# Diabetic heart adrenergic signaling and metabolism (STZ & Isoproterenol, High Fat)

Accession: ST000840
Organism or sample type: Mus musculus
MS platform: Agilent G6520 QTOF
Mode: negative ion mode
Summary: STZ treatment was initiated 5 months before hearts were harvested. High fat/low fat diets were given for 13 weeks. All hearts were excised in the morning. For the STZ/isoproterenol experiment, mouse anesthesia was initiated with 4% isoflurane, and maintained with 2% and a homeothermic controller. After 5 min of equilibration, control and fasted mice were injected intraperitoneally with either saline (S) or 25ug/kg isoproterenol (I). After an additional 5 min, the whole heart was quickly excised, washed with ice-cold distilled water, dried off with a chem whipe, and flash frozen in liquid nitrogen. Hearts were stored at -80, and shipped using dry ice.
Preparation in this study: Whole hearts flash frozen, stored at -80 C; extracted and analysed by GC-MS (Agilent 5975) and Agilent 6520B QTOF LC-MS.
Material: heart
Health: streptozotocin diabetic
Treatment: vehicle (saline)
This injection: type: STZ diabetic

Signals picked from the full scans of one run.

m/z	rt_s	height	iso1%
380.964	1691	8.5e2	-
275.098	1691	8.5e2	-
589.155	1692	1.8e3	-
553.179	1692	1.1e3	-
591.153	1693	1.3e3	38
592.344	1694	9.6e2	-
924.490	1695	1.6e3	-
699.456	1695	9.3e2	-
801.531	1696	9.0e2	-
247.035	1697	1.1e3	-
681.139	1699	1.3e3	61
793.542	1699	9.2e2	-
116.959	1699	8.8e2	-
679.140	1701	1.1e3	-
693.954	1701	9.0e2	-
750.517	1702	1.5e3	-
282.241	1704	8.9e2	-
463.131	1704	8.1e2	-
872.525	1705	1.0e3	-
289.054	1705	8.2e2	-
802.532	1706	1.0e3	-
198.947	1707	1.4e3	-
777.509	1707	1.1e3	-
1187.718	1708	1.7e3	-
194.904	1709	1.6e3	-
765.514	1709	1.3e3	-
289.049	1709	1.2e3	-
866.554	1709	1.2e3	-
248.968	1709	1.1e3	-
445.221	1709	9.1e2	-
749.507	1710	1.2e3	-
443.229	1710	9.1e2	-
592.350	1712	9.7e2	-
369.230	1712	9.2e2	-
751.527	1712	8.3e2	-
1186.710	1713	1.9e3	-
923.497	1713	1.1e3	-
285.089	1714	8.4e2	-
769.497	1714	8.2e2	-
699.460	1715	1.1e3	-
325.023	1715	9.9e2	34
312.898	1715	8.6e2	-
286.905	1715	8.0e2	-
327.226	1716	1.1e3	-
369.232	1716	1.0e3	-
275.099	1716	8.3e2	-
331.258	1717	4.8e3	-
765.520	1717	1.4e3	-
780.483	1717	1.1e3	-
1185.706	1718	2.8e3	-
391.277	1718	2.4e3	-
777.517	1718	1.3e3	-
443.122	1719	1.5e3	-
872.526	1720	9.8e2	-
367.233	1721	2.4e3	-
777.505	1721	1.0e3	-
332.260	1722	1.5e3	-
849.542	1722	8.1e2	-
659.183	1723	4.2e3	48
194.900	1723	1.2e3	-
392.279	1723	1.1e3	-
1188.725	1723	9.9e2	-
645.494	1723	8.7e2	-
262.999	1724	1.2e3	-
820.504	1724	8.0e2	-
289.051	1726	1.0e3	-
907.240	1727	8.5e2	79
247.039	1728	9.0e2	-
644.486	1729	1.7e3	-
661.184	1730	1.2e3	-
282.244	1730	1.1e3	-
711.209	1731	1.4e3	-
259.912	1732	1.1e3	-
674.237	1732	9.9e2	-
699.458	1732	8.7e2	-
777.514	1733	9.8e2	-
853.255	1733	9.1e2	53
709.210	1734	1.6e3	70
673.235	1735	1.5e3	-
443.236	1736	8.1e2	-
780.476	1737	1.2e3	-
749.496	1737	8.9e2	-
280.228	1738	1.4e3	-
645.486	1742	8.0e2	-
247.037	1743	9.8e2	-
849.535	1744	1.7e3	-
746.500	1744	8.3e2	-
208.064	1744	8.3e2	-
872.541	1745	1.2e3	-
784.470	1746	8.5e2	-
289.049	1747	1.1e3	-
911.541	1748	2.5e3	-
802.525	1749	1.2e3	55
765.515	1751	2.0e3	-
849.529	1751	1.7e3	-
890.545	1752	1.5e3	-
777.518	1753	1.3e3	-
777.507	1754	1.1e3	-
848.527	1755	2.8e3	-
422.221	1756	8.0e2	-
330.280	1757	9.2e2	-
465.113	1758	1.4e3	-
821.448	1759	8.3e2	-
592.344	1759	8.3e2	-
146.023	1760	1.0e3	-
769.492	1760	9.7e2	-
820.511	1762	1.4e3	-
912.546	1763	1.6e3	-
693.956	1764	8.8e2	-
247.038	1764	8.3e2	-
380.966	1765	9.5e2	-
837.520	1768	3.7e3	-
198.948	1769	1.5e3	-
812.515	1770	3.7e3	-
329.278	1771	3.0e3	-
846.500	1771	1.1e3	-
751.525	1773	9.2e2	72
838.526	1775	1.4e3	-
289.053	1775	1.0e3	-
227.195	1775	9.4e2	-
938.979	1776	1.1e3	-
593.351	1777	9.0e2	-
778.503	1777	8.1e2	-
389.298	1778	1.4e3	-
995.987	1779	1.5e3	-
233.039	1779	9.1e2	-
248.966	1780	1.3e3	-
777.515	1780	1.2e3	-
832.264	1781	2.0e3	-
723.488	1781	8.5e2	-
959.950	1782	1.3e3	-
846.493	1782	1.2e3	54
284.258	1782	8.7e2	-
407.142	1783	8.8e2	-
830.266	1784	4.4e3	-
833.264	1784	1.2e3	39
769.494	1784	9.8e2	60
831.264	1787	3.9e3	-
138.936	1789	8.2e2	-
391.277	1790	8.2e2	-
780.479	1791	1.5e3	-
257.917	1791	1.1e3	-
899.543	1793	2.8e3	59
820.527	1793	1.9e3	-
791.547	1795	2.1e3	-
777.511	1796	1.2e3	-
574.479	1797	1.0e3	-
821.523	1797	9.4e2	-
275.099	1798	1.1e3	-
284.259	1800	8.6e2	-
636.196	1800	8.2e2	-
146.023	1801	1.2e3	-
846.504	1801	1.1e3	-
282.244	1802	1.1e3	-
327.223	1803	1.6e3	-
592.347	1803	1.1e3	-
227.195	1804	9.6e2	-
336.886	1804	8.4e2	-
177.037	1805	8.6e2	-
805.503	1807	8.7e2	-
327.226	1808	1.3e3	-
825.522	1808	1.0e3	56
832.559	1809	4.1e3	-
834.534	1809	1.3e3	-
802.527	1809	1.2e3	-
120.033	1809	9.7e2	-
853.254	1809	9.4e2	68
820.540	1811	2.1e3	-
247.037	1815	1.2e3	-
804.523	1815	1.0e3	-
833.563	1816	2.3e3	-
282.241	1816	1.0e3	-
991.928	1816	9.8e2	-
801.456	1817	1.2e3	-
846.507	1817	1.1e3	-
828.529	1817	8.6e2	-
406.147	1819	2.8e3	-
791.535	1819	1.6e3	-
112.048	1819	9.5e2	-
289.050	1820	1.1e3	-
890.530	1822	1.0e3	-
208.064	1823	9.5e2	-
805.493	1823	9.2e2	-
928.534	1823	8.1e2	-
817.564	1824	8.3e2	-
422.218	1824	8.0e2	-
834.532	1825	1.2e3	-
391.276	1825	8.2e2	-
336.889	1825	8.2e2	-
897.572	1827	1.7e3	-
289.051	1827	1.2e3	-
275.098	1827	9.3e2	-
886.535	1827	8.1e2	-
914.561	1828	1.4e3	-
574.482	1828	8.3e2	-
227.194	1829	8.8e2	-
656.556	1829	8.1e2	-
779.469	1830	3.0e3	-
824.524	1830	2.9e3	54
814.517	1830	9.2e2	-
